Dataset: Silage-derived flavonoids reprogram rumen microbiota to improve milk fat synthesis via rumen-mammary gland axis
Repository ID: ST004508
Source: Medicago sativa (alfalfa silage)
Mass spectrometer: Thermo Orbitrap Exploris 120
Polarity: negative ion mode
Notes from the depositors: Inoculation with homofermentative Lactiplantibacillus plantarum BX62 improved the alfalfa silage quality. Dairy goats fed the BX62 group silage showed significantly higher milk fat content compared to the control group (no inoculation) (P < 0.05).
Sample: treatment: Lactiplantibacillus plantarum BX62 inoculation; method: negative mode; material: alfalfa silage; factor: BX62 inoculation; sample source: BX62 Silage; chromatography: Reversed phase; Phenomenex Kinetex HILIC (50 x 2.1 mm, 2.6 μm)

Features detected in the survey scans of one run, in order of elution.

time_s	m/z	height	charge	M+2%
173	389.1951	1.8e6	-	-
173	579.2064	1.7e6	1	-
173	417.1535	1.7e6	-	-
173	433.1121	1.7e6	-	-
173	507.1480	1.6e6	-	-
173	542.2112	1.5e6	-	-
173	309.0601	1.5e6	-	-
173	230.1387	1.4e6	-	-
173	561.2532	1.2e6	-	-
173	238.0841	1.1e6	-	-
173	421.0431	1.1e6	-	-
173	582.1447	1.0e6	-	-
173	844.1624	9.5e5	-	-
173	419.1328	4.2e6	1	-
173	361.1272	3.1e6	-	-
173	186.1126	2.1e6	-	-
173	541.2058	2.0e6	-	-
173	340.0605	1.8e6	2	-
173	681.1283	1.7e6	1	-
173	292.0816	1.6e6	-	-
173	214.1077	1.4e6	-	-
173	663.2852	1.3e6	-	-
173	393.1157	1.2e6	-	-
173	449.2169	1.2e6	-	-
173	143.0708	1.2e6	-	-
173	513.1749	1.2e6	-	-
173	453.0447	9.9e5	-	-
173	421.1479	7.0e6	1	-
173	445.1119	4.6e6	1	-
173	96.9595	2.3e6	-	-
173	327.1221	2.0e6	-	-
173	183.0654	1.2e6	-	-
173	581.2577	1.0e6	-	-
174	479.0813	6.7e6	2	-
174	355.1017	4.7e6	1	59
174	136.0525	3.3e6	-	-
174	340.1383	2.4e6	-	-
174	215.1277	2.0e6	-	-
174	627.2273	2.0e6	1	-
174	799.3792	1.8e6	1	-
